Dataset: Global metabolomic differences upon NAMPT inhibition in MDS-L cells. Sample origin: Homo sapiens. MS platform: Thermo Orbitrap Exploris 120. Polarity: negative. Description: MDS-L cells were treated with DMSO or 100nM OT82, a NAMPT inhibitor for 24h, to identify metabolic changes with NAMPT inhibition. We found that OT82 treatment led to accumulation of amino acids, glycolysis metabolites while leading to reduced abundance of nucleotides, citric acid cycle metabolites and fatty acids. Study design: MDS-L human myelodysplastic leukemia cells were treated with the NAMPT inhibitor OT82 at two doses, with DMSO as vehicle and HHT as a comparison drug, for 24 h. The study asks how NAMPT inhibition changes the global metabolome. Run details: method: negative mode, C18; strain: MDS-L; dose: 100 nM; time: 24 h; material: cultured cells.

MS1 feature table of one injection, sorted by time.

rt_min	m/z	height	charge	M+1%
0.56	311.885	8.7e4	-	-
0.56	238.981	7.2e4	-	-
0.56	216.919	6.1e4	-	-
0.56	214.906	6.0e4	-	-
0.56	506.992	5.8e4	-	-
0.56	303.536	4.5e4	-	-
0.56	162.056	4.2e4	-	-
0.56	127.040	3.9e4	-	-
0.56	74.025	2.8e5	-	-
0.56	434.864	1.1e5	-	-
0.56	348.843	1.1e5	-	-
0.56	274.904	1.0e5	-	-
0.56	113.024	8.6e4	-	-
0.56	276.937	6.6e4	-	-
0.56	146.962	3.8e4	-	-
0.56	68.002	3.5e4	-	-
0.56	125.036	3.4e4	-	-
0.56	194.901	3.7e5	-	-
0.56	178.884	3.6e5	-	-
0.56	314.894	8.2e4	-	-
0.56	268.445	7.9e4	-	-
0.56	73.030	7.9e4	-	-
0.56	646.783	7.4e4	-	-
0.56	368.999	6.9e4	-	-
0.56	317.925	4.9e4	-	-
0.57	512.823	2.9e5	-	-
0.57	198.893	2.2e5	-	-
0.57	132.900	1.0e5	-	-
0.57	709.121	7.5e4	-	-
0.57	567.777	7.2e4	-	-
0.57	636.858	5.0e4	-	-
0.57	135.895	2.4e5	-	-
0.57	87.009	1.0e5	-	-
0.57	398.886	7.6e4	-	-
0.57	414.867	7.3e4	-	-
0.57	579.027	6.5e4	-	-
0.57	216.051	5.0e4	-	-
0.58	414.846	2.8e5	-	-
0.58	545.795	2.5e5	-	-
0.58	93.021	2.0e5	-	-
0.58	418.039	1.7e5	-	-
0.58	532.841	1.3e5	-	-
0.58	403.014	1.2e5	-	-
0.58	285.073	3.9e5	-	-
0.58	318.424	1.4e5	-	-
0.58	134.018	8.7e4	-	-
0.59	402.011	3.8e5	-	-
0.59	254.913	3.3e5	-	-
0.59	334.880	2.5e5	-	-
0.59	306.077	2.2e5	-	-
0.59	305.571	1.7e5	-	-
0.60	268.937	2.9e5	-	-
0.60	120.032	1.9e5	-	-
0.60	579.954	1.9e5	-	-
0.60	130.051	1.6e5	-	-
0.60	269.436	3.2e5	2	48
0.60	338.989	2.0e5	-	-
0.60	236.903	1.9e5	-	-
0.60	281.448	1.4e5	-	-
0.61	742.333	3.9e5	-	-
0.61	880.785	3.5e5	-	-
0.61	114.020	1.6e5	-	-
0.61	289.033	1.7e5	-	-
0.61	329.938	1.3e5	-	-
0.61	523.058	9.3e4	-	-
0.61	97.974	3.7e5	-	-
0.61	889.298	3.0e5	-	-
0.61	280.949	2.7e5	-	-
0.61	280.450	2.6e5	-	-
0.62	366.960	3.8e5	-	-
0.62	521.983	3.5e5	-	-
0.62	80.975	3.4e5	-	-
0.62	442.017	2.7e5	-	-
0.62	769.920	2.0e5	-	-
0.62	75.009	1.3e5	-	-
0.62	244.023	3.9e5	-	-
0.62	642.774	2.7e5	-	-
0.62	128.035	2.7e5	-	-
0.62	629.896	2.7e5	-	-
0.62	115.004	2.6e5	-	-
0.62	820.755	2.5e5	-	-
0.62	259.023	1.8e5	-	-
0.63	225.841	3.7e5	-	-
0.63	80.963	3.2e5	-	-
0.63	188.866	3.1e5	-	-
0.63	132.030	3.0e5	-	-
0.63	433.943	3.0e5	-	-
0.63	288.778	2.6e5	-	-
0.63	425.081	2.5e5	-	-
0.63	227.838	2.8e5	-	-
0.63	189.864	2.7e5	-	-
0.63	218.035	1.8e5	-	-
0.65	398.729	3.9e5	-	-
0.65	650.564	3.0e5	-	-
0.65	688.521	2.7e5	-	-
0.65	672.554	3.8e5	-	-
0.65	675.550	3.2e5	-	-
0.65	368.757	3.9e5	-	-
0.65	640.579	3.8e5	-	-
0.65	816.452	3.4e5	-	-
